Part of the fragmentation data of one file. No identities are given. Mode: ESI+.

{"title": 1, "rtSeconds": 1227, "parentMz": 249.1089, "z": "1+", "mz_values": [55.0187, 59.0484, 72.9369, 86.0952, 97.9353, 104.0503, 132.9352, 147.9194, 162.8790, 175.1145, 191.0685, 203.0222, 204.1124, 205.1650], "intensity_values": [35, 98, 100, 72, 55, 56, 40, 47, 90, 78, 75, 65, 48, 67]}

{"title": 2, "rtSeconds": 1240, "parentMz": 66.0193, "mz_values": [51.0225], "intensity_values": [100]}

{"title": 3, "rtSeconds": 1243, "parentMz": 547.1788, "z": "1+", "mz_values": [60.0442, 86.0944, 120.0787, 148.0742, 209.1343, 226.1173, 313.1511, 347.1501, 415.1324, 451.1277, 460.2143, 508.2290, 519.2192, 547.1747], "intensity_values": [15, 10, 15, 11, 10, 12, 10, 11, 83, 13, 15, 15, 10, 100]}

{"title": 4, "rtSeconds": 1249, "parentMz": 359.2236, "mz_values": [64.9756, 71.0845, 86.0968, 113.0688, 128.1051, 132.1010, 167.1046, 175.0867, 175.1165, 177.0872, 183.0952, 183.1112, 200.1373, 348.1284], "intensity_values": [29, 68, 96, 22, 27, 58, 27, 32, 45, 23, 21, 25, 100, 25]}

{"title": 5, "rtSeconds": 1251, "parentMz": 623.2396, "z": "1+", "mz_values": [56.0495, 102.0542, 217.0957, 337.1115, 441.2149, 452.9117, 481.7351, 549.1960, 560.4962, 576.7839, 579.1185, 579.2067, 580.2068, 623.2405], "intensity_values": [8, 6, 5, 5, 4, 4, 8, 8, 5, 7, 9, 88, 11, 100]}

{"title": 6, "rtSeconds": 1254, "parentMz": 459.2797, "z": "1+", "mz_values": [72.0810, 86.0952, 136.0729, 177.0526, 187.1439, 199.1777, 213.1571, 227.1726, 228.1765, 233.1116, 277.8062, 308.9585, 318.1013, 389.1751], "intensity_values": [42, 44, 18, 20, 35, 65, 38, 100, 18, 95, 17, 23, 17, 21]}

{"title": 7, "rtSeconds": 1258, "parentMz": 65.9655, "mz_values": [40.0185, 65.9657], "intensity_values": [2, 100]}

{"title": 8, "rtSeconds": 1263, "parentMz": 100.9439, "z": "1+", "mz_values": [44.0502, 55.0542, 55.9347, 72.9372], "intensity_values": [12, 8, 19, 100]}

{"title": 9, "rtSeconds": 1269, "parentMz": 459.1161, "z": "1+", "mz_values": [70.0655, 81.0317, 86.0950, 87.0460, 121.0489, 283.1407, 293.9700, 309.9825, 343.1440, 386.1081, 399.1142, 427.2827, 453.8661, 459.1130], "intensity_values": [14, 11, 10, 10, 13, 24, 13, 14, 15, 20, 13, 12, 12, 100]}

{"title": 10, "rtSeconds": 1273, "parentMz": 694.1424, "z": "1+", "mz_values": [147.0721, 175.0711, 304.1358, 388.8168, 435.2308, 480.8327, 482.1876, 483.2648, 596.2892, 600.1002, 676.2750, 676.9070, 682.1672, 694.1434], "intensity_values": [9, 10, 12, 7, 11, 6, 6, 12, 7, 6, 5, 7, 15, 100]}

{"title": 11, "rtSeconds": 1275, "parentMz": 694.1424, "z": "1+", "mz_values": [127.0659, 339.1421, 342.9993, 403.0039, 427.2532, 448.1747, 542.0859, 553.2839, 600.0988, 603.2626, 603.9502, 616.2960, 656.2195, 694.1366], "intensity_values": [4, 13, 6, 6, 6, 9, 6, 4, 12, 4, 4, 3, 12, 100]}

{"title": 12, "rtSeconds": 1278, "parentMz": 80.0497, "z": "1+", "mz_values": [47.9520, 52.0174, 53.0392, 78.0349, 80.0495], "intensity_values": [9, 8, 51, 4, 100]}

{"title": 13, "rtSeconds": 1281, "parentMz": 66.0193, "mz_values": [40.0265, 40.0712], "intensity_values": [100, 13]}

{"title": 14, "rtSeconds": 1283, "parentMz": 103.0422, "mz_values": [45.0340, 46.9924, 57.0324, 57.9356, 58.0656, 59.0128, 59.0688, 60.0026, 62.9810, 72.9360, 74.9331, 77.0380, 84.9593, 85.9819], "intensity_values": [100, 18, 8, 18, 12, 15, 13, 10, 9, 10, 20, 63, 8, 8]}

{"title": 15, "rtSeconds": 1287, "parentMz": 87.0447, "mz_values": [44.0139, 53.9371, 55.9346, 57.0542, 58.9383, 68.9963, 69.9351, 69.9942, 70.0279, 70.9430], "intensity_values": [20, 18, 21, 50, 9, 25, 100, 18, 6, 27]}

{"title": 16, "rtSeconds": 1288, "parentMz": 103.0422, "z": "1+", "mz_values": [44.9923, 45.0345, 46.9875, 51.0234, 57.9337, 59.0138, 60.0033, 60.9851, 63.0001, 72.9369, 73.9366, 74.9295, 77.0383, 85.0005], "intensity_values": [45, 100, 15, 15, 18, 39, 24, 5, 4, 42, 11, 18, 97, 4]}

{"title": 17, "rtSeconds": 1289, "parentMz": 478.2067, "mz_values": [86.0955, 110.0705, 145.0971, 181.0636, 213.0898, 214.0929, 239.1447, 260.1962, 348.0160, 363.6817, 389.1201, 390.1242, 448.7245, 478.2073], "intensity_values": [9, 5, 7, 17, 88, 8, 5, 5, 5, 6, 100, 11, 5, 10]}

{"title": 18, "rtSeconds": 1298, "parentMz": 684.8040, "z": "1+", "mz_values": [136.0732, 283.1400, 311.1348, 326.1629, 380.2168, 464.7441, 494.2113, 529.7402, 554.7365, 611.2769, 626.2869, 629.2926, 658.6649, 684.8027], "intensity_values": [12, 9, 7, 9, 7, 7, 9, 9, 7, 8, 6, 6, 8, 100]}

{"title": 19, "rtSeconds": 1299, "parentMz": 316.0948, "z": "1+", "mz_values": [56.0485, 85.0112, 85.0826, 100.0991, 109.0999, 110.0708, 111.0790, 130.1044, 131.0636, 139.0401, 155.1048, 159.0430, 254.0675, 254.0819], "intensity_values": [8, 10, 10, 35, 15, 12, 10, 9, 100, 21, 9, 12, 8, 8]}

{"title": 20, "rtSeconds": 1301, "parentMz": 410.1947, "mz_values": [40.9621, 70.0656, 81.0478, 84.0801, 86.0952, 110.0719, 111.0895, 120.0805, 175.1170, 257.1392, 285.1331, 304.1208, 330.3594, 373.2140], "intensity_values": [28, 60, 11, 16, 24, 75, 11, 100, 17, 21, 25, 13, 11, 11]}

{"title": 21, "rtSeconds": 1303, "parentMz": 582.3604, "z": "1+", "mz_values": [84.0444, 130.0847, 257.1569, 271.1397, 279.1395, 354.2051, 372.2215, 373.2288, 476.7033, 483.2102, 542.7239, 568.7310, 573.7796, 582.3622], "intensity_values": [7, 13, 14, 11, 7, 8, 100, 14, 12, 11, 6, 6, 14, 56]}

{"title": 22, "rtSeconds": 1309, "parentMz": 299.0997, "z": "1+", "mz_values": [71.0675, 110.0941, 122.0582, 146.9556, 154.9895, 166.0400, 180.8695, 181.0725, 219.9567, 227.1151, 236.1121, 240.9398, 271.1745, 281.1301], "intensity_values": [48, 45, 67, 87, 31, 36, 74, 100, 39, 33, 42, 42, 32, 51]}

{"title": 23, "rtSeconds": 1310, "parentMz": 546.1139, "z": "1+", "mz_values": [133.0870, 135.0538, 152.0177, 167.0893, 175.1189, 210.0988, 236.0358, 338.1012, 345.1743, 370.0812, 371.0856, 435.2075, 488.1705, 546.1089], "intensity_values": [15, 14, 13, 11, 8, 8, 16, 8, 9, 100, 12, 9, 15, 99]}

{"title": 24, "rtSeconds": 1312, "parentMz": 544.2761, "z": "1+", "mz_values": [86.0957, 110.0697, 112.0851, 120.0796, 147.0733, 175.1163, 212.0993, 285.1340, 368.0850, 462.2248, 529.2371, 535.2628, 535.7632, 544.2725], "intensity_values": [6, 5, 4, 5, 6, 8, 4, 10, 4, 5, 5, 10, 5, 100]}

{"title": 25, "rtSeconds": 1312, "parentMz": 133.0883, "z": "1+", "mz_values": [44.0503, 45.0339, 58.9329, 60.9867, 62.9820, 68.9399, 71.9292, 72.9363, 73.0044, 77.0391, 100.9206, 105.0688, 116.0575, 118.0598], "intensity_values": [26, 43, 20, 22, 27, 48, 100, 70, 37, 100, 20, 28, 37, 28]}

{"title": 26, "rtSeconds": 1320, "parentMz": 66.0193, "mz_values": [44.5692], "intensity_values": [100]}

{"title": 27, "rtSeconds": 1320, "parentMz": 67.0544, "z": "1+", "mz_values": [40.0184, 40.0407, 41.0400, 67.0543], "intensity_values": [100, 5, 58, 55]}

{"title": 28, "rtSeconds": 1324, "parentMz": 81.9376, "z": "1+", "mz_values": [54.9464, 54.9684, 55.0155, 55.0530, 62.9621, 65.0411, 67.0419, 67.0740, 79.0526], "intensity_values": [63, 6, 20, 11, 33, 16, 100, 5, 50]}

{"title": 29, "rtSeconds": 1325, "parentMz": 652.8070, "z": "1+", "mz_values": [84.0824, 86.0965, 129.1026, 130.0609, 144.0662, 226.1186, 260.9768, 314.1491, 580.2758, 585.5970, 586.6955, 635.3078, 644.2985, 652.8028], "intensity_values": [14, 15, 56, 9, 10, 15, 9, 11, 10, 10, 10, 13, 13, 100]}

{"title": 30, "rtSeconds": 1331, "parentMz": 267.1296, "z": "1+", "mz_values": [57.0713, 94.0520, 95.0848, 111.0422, 123.0793, 134.0950, 150.1337, 161.1049, 162.0914, 187.1479, 193.0803, 197.1300, 200.0069, 239.1378], "intensity_values": [12, 14, 8, 12, 11, 100, 10, 43, 17, 10, 15, 24, 14, 11]}

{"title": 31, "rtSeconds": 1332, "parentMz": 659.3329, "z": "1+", "mz_values": [86.0608, 140.1021, 348.1527, 394.0388, 531.1622, 552.9414, 561.9131, 615.3300, 616.2073, 630.3425, 631.3353, 641.3203, 645.3330, 659.3333], "intensity_values": [19, 8, 7, 15, 7, 7, 10, 9, 16, 8, 15, 12, 10, 100]}

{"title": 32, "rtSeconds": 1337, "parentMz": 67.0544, "mz_values": [40.0177, 41.0389, 67.0519], "intensity_values": [38, 100, 7]}

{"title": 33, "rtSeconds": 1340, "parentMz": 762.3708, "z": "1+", "mz_values": [100.1118, 175.1183, 443.1458, 495.1700, 632.8197, 677.8029, 681.1993, 714.8408, 720.8770, 736.6782, 740.8354, 741.3467, 753.8639, 762.3640], "intensity_values": [9, 8, 2, 5, 8, 5, 3, 3, 3, 11, 6, 3, 7, 100]}

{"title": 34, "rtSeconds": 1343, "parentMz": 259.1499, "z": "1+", "mz_values": [84.9578, 105.1087, 111.8897, 113.9630, 136.8730, 139.8828, 140.9150, 144.0825, 153.0841, 164.8714, 172.0760, 180.8658, 185.0728, 259.1514], "intensity_values": [15, 31, 18, 18, 23, 18, 22, 12, 13, 19, 20, 12, 30, 100]}

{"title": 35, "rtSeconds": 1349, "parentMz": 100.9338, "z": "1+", "mz_values": [44.0502, 55.0541, 55.9348, 72.9374], "intensity_values": [11, 11, 19, 100]}

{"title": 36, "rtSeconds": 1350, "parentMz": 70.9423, "mz_values": [42.0357, 43.0557, 53.0393, 53.9391, 55.9337, 56.0485, 70.9424], "intensity_values": [81, 37, 44, 42, 9, 26, 100]}

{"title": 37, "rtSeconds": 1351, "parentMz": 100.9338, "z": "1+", "mz_values": [43.0188, 44.0504, 55.0544, 55.9350, 72.9374], "intensity_values": [6, 7, 11, 22, 100]}

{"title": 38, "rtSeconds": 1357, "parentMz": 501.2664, "mz_values": [56.0507, 60.0450, 70.0646, 72.0810, 103.0926, 105.0660, 222.1269, 233.0935, 261.0896, 284.2672, 348.1535, 372.6694, 373.7143, 424.4766], "intensity_values": [60, 89, 100, 80, 54, 61, 43, 75, 59, 45, 59, 49, 61, 49]}

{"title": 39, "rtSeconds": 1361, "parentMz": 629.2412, "mz_values": [86.0971, 120.0779, 179.0920, 264.1253, 392.2082, 451.1667, 453.2062, 454.0762, 454.2030, 486.9037, 576.7148, 577.6937, 623.6243, 629.2370], "intensity_values": [7, 5, 6, 8, 7, 8, 36, 5, 6, 5, 10, 6, 9, 100]}

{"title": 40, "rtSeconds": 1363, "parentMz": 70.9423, "mz_values": [53.9390, 69.0510, 70.9406], "intensity_values": [100, 23, 83]}

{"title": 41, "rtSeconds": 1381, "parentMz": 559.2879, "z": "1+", "mz_values": [44.0484, 72.0800, 131.1160, 213.1545, 227.1004, 333.1895, 338.1319, 354.0136, 383.0073, 431.1855, 485.7348, 499.0805, 514.1508, 559.2891], "intensity_values": [19, 30, 17, 27, 62, 83, 39, 17, 28, 22, 19, 16, 17, 100]}

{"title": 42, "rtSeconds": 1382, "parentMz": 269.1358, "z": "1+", "mz_values": [79.0542, 83.0840, 97.0622, 109.0254, 119.0861, 140.1046, 145.0991, 167.8570, 169.0314, 179.0680, 181.0817, 182.9878, 191.0504, 269.1335], "intensity_values": [43, 62, 49, 87, 79, 45, 93, 100, 54, 47, 71, 68, 44, 37]}

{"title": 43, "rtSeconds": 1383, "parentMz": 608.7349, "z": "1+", "mz_values": [70.0657, 72.0814, 321.1525, 452.2220, 453.2349, 509.2457, 510.5316, 510.7917, 511.0339, 534.8046, 535.0511, 535.3047, 596.2769, 597.2838], "intensity_values": [100, 7, 6, 7, 6, 16, 10, 16, 6, 8, 11, 10, 53, 14]}

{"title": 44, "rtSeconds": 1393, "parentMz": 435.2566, "mz_values": [169.0332, 172.0757, 183.1490, 193.0504, 221.0670, 224.9626, 225.1142, 305.1703, 322.1722, 323.1672, 323.8443, 358.0144, 417.0805, 435.2563], "intensity_values": [9, 10, 9, 12, 10, 14, 10, 9, 56, 10, 8, 8, 8, 100]}

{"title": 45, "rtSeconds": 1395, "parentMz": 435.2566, "mz_values": [86.0604, 139.0725, 154.0011, 162.0564, 175.0943, 237.0395, 304.1644, 322.1653, 356.0366, 367.7982, 403.1194, 404.1901, 417.2047, 435.2564], "intensity_values": [14, 10, 11, 7, 6, 10, 14, 24, 11, 13, 11, 6, 9, 100]}

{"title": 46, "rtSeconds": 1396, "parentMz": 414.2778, "mz_values": [44.0505, 60.0451, 70.0656, 71.0686, 83.0847, 120.0796, 192.1104, 196.0798, 229.1557, 230.1577, 242.1788, 308.1269, 315.1918, 390.1830], "intensity_values": [11, 29, 100, 10, 14, 23, 12, 9, 47, 92, 10, 14, 9, 13]}

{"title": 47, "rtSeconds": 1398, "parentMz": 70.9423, "mz_values": [42.9559, 42.9804, 43.0189, 43.0536, 43.2087, 53.9380, 55.0412, 70.9403], "intensity_values": [55, 5, 37, 28, 10, 92, 52, 100]}

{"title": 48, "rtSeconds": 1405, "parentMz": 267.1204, "mz_values": [43.0543, 69.0685, 85.0638, 135.8709, 139.0056, 139.0735, 146.9657, 147.1148, 153.8799, 173.0968, 179.9159, 187.0910, 206.1498, 267.1165], "intensity_values": [82, 51, 100, 42, 73, 57, 41, 53, 39, 33, 42, 40, 57, 44]}

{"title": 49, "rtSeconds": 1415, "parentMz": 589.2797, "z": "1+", "mz_values": [112.0852, 157.1089, 318.0962, 324.1210, 325.1306, 344.1802, 346.1167, 423.2009, 440.4345, 506.6626, 530.7936, 540.5568, 581.7842, 589.2764], "intensity_values": [13, 20, 17, 29, 15, 11, 20, 12, 14, 11, 18, 15, 15, 100]}

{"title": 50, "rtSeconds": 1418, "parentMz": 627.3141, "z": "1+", "mz_values": [129.1013, 147.0725, 169.1324, 180.1026, 197.1284, 199.0689, 209.0456, 339.1597, 427.2397, 528.2433, 529.2470, 575.1426, 621.9998, 627.3142], "intensity_values": [23, 22, 41, 16, 25, 27, 17, 22, 24, 100, 17, 24, 34, 98]}

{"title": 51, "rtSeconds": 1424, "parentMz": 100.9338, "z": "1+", "mz_values": [44.0503, 55.0549, 55.9348, 72.9372], "intensity_values": [12, 15, 30, 100]}

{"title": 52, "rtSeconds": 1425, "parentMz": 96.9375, "mz_values": [41.0389, 43.0183, 54.0427, 55.0544, 55.9445, 57.0341, 68.9810, 77.0384], "intensity_values": [39, 92, 100, 29, 84, 51, 36, 60]}

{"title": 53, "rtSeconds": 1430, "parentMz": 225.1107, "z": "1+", "mz_values": [42.0352, 71.0677, 84.0448, 91.0524, 107.0835, 112.0731, 120.0787, 124.0707, 125.0581, 135.1180, 147.1147, 155.0302, 183.8514, 208.0974], "intensity_values": [41, 27, 100, 53, 31, 81, 50, 41, 34, 40, 100, 31, 58, 24]}

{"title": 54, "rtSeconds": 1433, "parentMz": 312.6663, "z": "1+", "mz_values": [70.0658, 91.0529, 112.0884, 120.0806, 121.0830, 130.0651, 139.0873, 151.1210, 155.0782, 167.0798, 194.1305, 195.1116, 226.1277, 252.1336], "intensity_values": [70, 7, 8, 100, 11, 5, 5, 6, 9, 10, 5, 7, 14, 5]}

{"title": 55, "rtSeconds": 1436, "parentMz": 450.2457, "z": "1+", "mz_values": [70.0296, 84.0815, 87.0546, 101.0690, 169.0979, 199.1158, 223.1522, 281.1085, 297.1353, 337.1607, 375.2158, 386.7600, 422.2516, 450.2420], "intensity_values": [21, 22, 13, 15, 12, 21, 13, 12, 13, 15, 12, 16, 64, 100]}

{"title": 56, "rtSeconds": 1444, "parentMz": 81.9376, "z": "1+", "mz_values": [40.0300, 40.9872, 41.0391, 53.0391, 55.0549, 79.0555, 80.0476], "intensity_values": [30, 54, 52, 100, 25, 75, 18]}

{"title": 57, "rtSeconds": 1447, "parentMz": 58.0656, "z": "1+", "mz_values": [41.0391, 42.0345, 43.0421, 44.0482, 56.0485, 58.0657], "intensity_values": [44, 100, 42, 11, 26, 67]}

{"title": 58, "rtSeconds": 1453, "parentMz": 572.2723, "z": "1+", "mz_values": [110.0723, 127.0862, 179.0892, 541.7516, 542.2509, 542.7488, 556.7667, 557.7651, 561.7643, 562.2657, 562.7633, 563.2625, 563.7628, 572.2705], "intensity_values": [5, 4, 5, 11, 10, 5, 9, 5, 5, 4, 14, 14, 11, 100]}

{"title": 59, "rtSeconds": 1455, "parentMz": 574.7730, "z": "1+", "mz_values": [74.0605, 175.1173, 216.0962, 288.2020, 289.2042, 396.1505, 414.1598, 415.1639, 485.1972, 486.1984, 500.2822, 501.2825, 502.1053, 560.7382], "intensity_values": [15, 15, 11, 63, 16, 13, 18, 10, 56, 22, 100, 17, 11, 10]}

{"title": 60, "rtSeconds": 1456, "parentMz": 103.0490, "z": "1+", "mz_values": [44.9921, 45.0345, 46.9895, 51.0236, 57.9339, 59.0696, 60.0022, 72.9377, 72.9866, 73.9348, 74.9372, 77.0384], "intensity_values": [26, 86, 5, 50, 13, 15, 9, 43, 12, 5, 9, 100]}

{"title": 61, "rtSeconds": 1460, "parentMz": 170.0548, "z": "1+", "mz_values": [52.9484, 56.9648, 67.0014, 71.0691, 92.9653, 93.9742, 95.0546, 96.9370, 115.0543, 116.0615, 133.0875, 153.0265, 155.0303, 170.0550], "intensity_values": [60, 35, 11, 10, 18, 70, 11, 100, 45, 25, 11, 38, 17, 28]}

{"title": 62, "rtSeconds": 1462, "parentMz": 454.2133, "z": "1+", "mz_values": [71.0659, 101.1101, 107.0834, 116.0691, 120.0783, 130.1040, 165.0877, 303.9109, 304.1124, 317.0771, 353.1671, 408.1652, 409.1682, 454.2116], "intensity_values": [2, 2, 1, 1, 1, 1, 1, 2, 2, 1, 2, 2, 1, 100]}

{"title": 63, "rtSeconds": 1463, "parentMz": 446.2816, "mz_values": [45.0344, 87.0438, 89.0601, 103.0396, 131.0683, 133.0849, 147.0641, 177.1109, 207.0957, 239.1454, 415.2489, 429.1388], "intensity_values": [56, 6, 100, 16, 5, 86, 5, 8, 6, 7, 13, 5]}

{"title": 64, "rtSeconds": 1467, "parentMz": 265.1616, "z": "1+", "mz_values": [45.0340, 70.0644, 70.9558, 83.0217, 89.0596, 128.9611, 135.1145, 145.1002, 151.0745, 154.0936, 163.0163, 193.0839, 205.9930, 229.1187], "intensity_values": [100, 12, 9, 7, 30, 10, 14, 7, 85, 11, 16, 7, 7, 14]}

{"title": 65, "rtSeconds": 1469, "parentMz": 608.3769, "mz_values": [208.1408, 217.0795, 321.2289, 349.2234, 433.0749, 462.1919, 479.2514, 487.9771, 501.1561, 549.5549, 555.2217, 580.4167, 605.1375, 608.3732], "intensity_values": [15, 4, 12, 14, 6, 4, 7, 7, 4, 5, 6, 4, 8, 100]}

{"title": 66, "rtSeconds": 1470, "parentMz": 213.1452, "mz_values": [70.0675, 83.9272, 91.0551, 107.0491, 116.0651, 135.9567, 147.0379, 147.0836, 154.0865, 170.0546, 180.0882, 181.0294, 185.0365, 195.0866], "intensity_values": [54, 30, 13, 13, 40, 22, 100, 6, 41, 23, 70, 17, 14, 44]}

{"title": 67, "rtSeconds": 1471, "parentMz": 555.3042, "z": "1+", "mz_values": [98.0609, 200.0988, 263.1447, 274.1541, 310.1755, 319.0559, 356.0702, 483.7547, 510.2827, 520.1756, 527.3067, 537.2836, 550.7897, 555.3015], "intensity_values": [6, 6, 5, 8, 6, 7, 5, 9, 11, 5, 61, 6, 6, 100]}

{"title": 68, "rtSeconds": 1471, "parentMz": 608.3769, "mz_values": [70.0650, 193.1334, 208.1424, 215.1354, 321.2210, 349.2209, 398.3940, 400.7820, 415.2410, 471.6879, 519.3187, 552.5556, 596.2700, 608.3751], "intensity_values": [11, 6, 12, 6, 12, 10, 4, 8, 5, 4, 3, 3, 7, 100]}

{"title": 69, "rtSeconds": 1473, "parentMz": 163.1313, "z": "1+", "mz_values": [41.0394, 43.0172, 45.0344, 55.0525, 57.0145, 57.0343, 57.0703, 67.0295, 73.0842, 79.9425, 91.0535, 132.0583, 133.0497, 144.9633], "intensity_values": [17, 11, 100, 7, 12, 6, 56, 14, 11, 23, 20, 9, 34, 12]}

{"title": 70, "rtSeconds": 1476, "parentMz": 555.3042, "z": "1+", "mz_values": [158.1115, 219.0519, 231.0967, 311.1661, 341.1338, 395.2094, 405.1438, 408.2325, 511.2816, 515.7020, 521.2389, 527.3066, 528.3083, 555.3037], "intensity_values": [8, 8, 12, 9, 8, 9, 8, 11, 9, 11, 10, 100, 12, 84]}

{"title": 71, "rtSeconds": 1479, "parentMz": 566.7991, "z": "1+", "mz_values": [60.0567, 70.0644, 98.0690, 120.0812, 157.1075, 509.7898, 530.7878, 531.2861, 531.7885, 548.7889, 549.2883, 557.7915, 558.2922, 566.8031], "intensity_values": [5, 14, 6, 8, 6, 6, 100, 62, 12, 15, 22, 56, 32, 13]}

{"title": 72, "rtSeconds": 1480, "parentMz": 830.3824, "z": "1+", "mz_values": [225.0955, 344.1065, 427.0003, 472.2480, 582.2541, 647.2888, 665.2978, 697.8494, 765.7428, 786.3498, 812.3629, 813.3700, 821.4047, 830.3782], "intensity_values": [12, 20, 13, 21, 11, 14, 47, 15, 15, 27, 20, 20, 28, 100]}

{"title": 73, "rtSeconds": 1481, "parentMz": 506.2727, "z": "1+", "mz_values": [70.0658, 147.1087, 158.0908, 159.0892, 175.1179, 201.1202, 331.1066, 336.1633, 342.0995, 358.1331, 436.1768, 488.4919, 498.2430, 506.2705], "intensity_values": [11, 14, 10, 12, 25, 13, 11, 12, 12, 9, 10, 19, 8, 100]}

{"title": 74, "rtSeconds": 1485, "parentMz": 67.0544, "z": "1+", "mz_values": [41.0395, 46.5098, 65.0379, 67.0546], "intensity_values": [100, 26, 31, 26]}

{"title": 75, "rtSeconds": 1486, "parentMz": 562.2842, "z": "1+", "mz_values": [72.0812, 86.0961, 110.0718, 169.0749, 193.0771, 245.0573, 391.1599, 409.6989, 457.7256, 459.7043, 498.7422, 501.1896, 552.7762, 562.2805], "intensity_values": [24, 100, 40, 40, 58, 39, 29, 25, 28, 24, 43, 43, 36, 60]}

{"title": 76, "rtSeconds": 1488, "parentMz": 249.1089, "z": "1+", "mz_values": [44.0612, 45.0340, 84.9574, 89.0569, 90.9904, 97.0653, 107.0825, 112.9688, 119.0330, 129.0040, 160.9840, 188.0435, 189.1662, 197.1593], "intensity_values": [40, 100, 40, 46, 72, 42, 66, 44, 49, 48, 58, 54, 89, 47]}

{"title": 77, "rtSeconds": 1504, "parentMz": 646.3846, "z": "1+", "mz_values": [159.0931, 175.1197, 201.1006, 215.1004, 291.1317, 419.2643, 476.1563, 511.7535, 580.8351, 627.6473, 627.6738, 635.0266, 640.3513, 646.3823], "intensity_values": [4, 6, 3, 4, 3, 3, 3, 3, 4, 4, 3, 3, 3, 100]}

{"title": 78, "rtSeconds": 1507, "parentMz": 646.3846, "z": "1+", "mz_values": [84.0804, 129.1014, 175.1173, 370.2440, 452.8600, 459.2688, 487.2736, 496.5027, 516.8969, 533.5348, 575.0067, 580.8156, 631.4608, 646.3837], "intensity_values": [5, 7, 5, 3, 4, 3, 3, 3, 4, 3, 2, 2, 3, 100]}

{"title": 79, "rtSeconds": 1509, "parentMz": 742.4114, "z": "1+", "mz_values": [110.0707, 188.1365, 195.1097, 255.1088, 383.2288, 480.2799, 481.2820, 676.0866, 722.4750, 724.3747, 734.8867, 737.3394, 737.3705, 742.4092], "intensity_values": [8, 9, 16, 10, 12, 100, 15, 13, 13, 5, 8, 6, 5, 29]}

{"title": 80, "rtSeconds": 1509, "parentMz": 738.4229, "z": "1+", "mz_values": [70.0658, 298.1728, 489.2515, 506.2690, 507.2673, 605.3369, 606.3287, 623.3560, 692.3086, 700.8124, 720.4174, 721.3990, 726.7001, 738.4188], "intensity_values": [8, 8, 16, 16, 25, 12, 33, 13, 7, 9, 34, 7, 8, 100]}

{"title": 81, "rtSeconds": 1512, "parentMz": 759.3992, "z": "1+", "mz_values": [102.0528, 129.0972, 231.0981, 248.1199, 281.0476, 405.1919, 496.2312, 674.3517, 690.3402, 741.3815, 742.3719, 749.8584, 750.3694, 759.4018], "intensity_values": [14, 10, 11, 19, 12, 13, 15, 12, 11, 12, 11, 10, 12, 100]}

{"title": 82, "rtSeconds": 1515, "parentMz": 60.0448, "mz_values": [42.0344, 43.0186, 44.0501, 45.0575], "intensity_values": [18, 5, 100, 23]}

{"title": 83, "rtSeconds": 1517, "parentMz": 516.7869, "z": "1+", "mz_values": [60.0456, 70.0655, 86.0970, 120.0793, 185.0975, 263.1380, 264.1403, 268.1758, 285.2019, 350.1663, 390.7302, 399.2029, 508.7751, 516.7838], "intensity_values": [7, 60, 11, 9, 21, 100, 20, 21, 6, 9, 7, 7, 7, 51]}

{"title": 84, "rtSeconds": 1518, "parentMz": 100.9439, "mz_values": [44.0502, 55.0553, 55.9347, 58.0290, 72.9373], "intensity_values": [5, 11, 35, 4, 100]}

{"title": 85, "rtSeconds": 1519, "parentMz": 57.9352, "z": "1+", "mz_values": [41.0375, 42.0340, 43.0436, 44.0485, 55.9342, 57.9350], "intensity_values": [5, 31, 23, 6, 7, 100]}

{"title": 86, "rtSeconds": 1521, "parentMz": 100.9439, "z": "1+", "mz_values": [44.0502, 55.0547, 55.9349, 72.9374], "intensity_values": [9, 10, 19, 100]}

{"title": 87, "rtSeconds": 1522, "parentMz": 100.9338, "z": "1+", "mz_values": [44.0505, 55.0550, 55.9348, 72.0807, 72.9372], "intensity_values": [7, 12, 24, 5, 100]}

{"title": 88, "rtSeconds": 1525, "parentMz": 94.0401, "mz_values": [41.0396, 51.0228, 65.9653, 67.0295, 67.0552, 77.0387], "intensity_values": [50, 64, 46, 100, 45, 69]}

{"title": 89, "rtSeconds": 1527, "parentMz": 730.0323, "mz_values": [214.1160, 245.1278, 363.1980, 364.1919, 364.6898, 545.2924, 545.7949, 546.2962, 598.7958, 625.8040, 631.3395, 718.6641, 727.3815, 730.0328], "intensity_values": [26, 12, 12, 16, 22, 100, 44, 18, 14, 11, 14, 12, 15, 14]}

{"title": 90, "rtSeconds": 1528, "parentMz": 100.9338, "mz_values": [44.0498, 55.0548, 55.9350, 72.9373], "intensity_values": [6, 10, 16, 100]}

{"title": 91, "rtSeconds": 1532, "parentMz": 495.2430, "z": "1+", "mz_values": [72.0804, 86.0950, 129.1010, 203.0626, 276.2017, 295.1360, 300.1368, 343.0457, 367.2189, 392.7199, 397.2153, 407.8515, 452.1812, 495.2386], "intensity_values": [74, 86, 83, 67, 93, 58, 72, 68, 83, 79, 100, 84, 72, 85]}

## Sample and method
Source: Homo sapiens
Mass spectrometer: 6545 Q-TOF LC/MS
Project: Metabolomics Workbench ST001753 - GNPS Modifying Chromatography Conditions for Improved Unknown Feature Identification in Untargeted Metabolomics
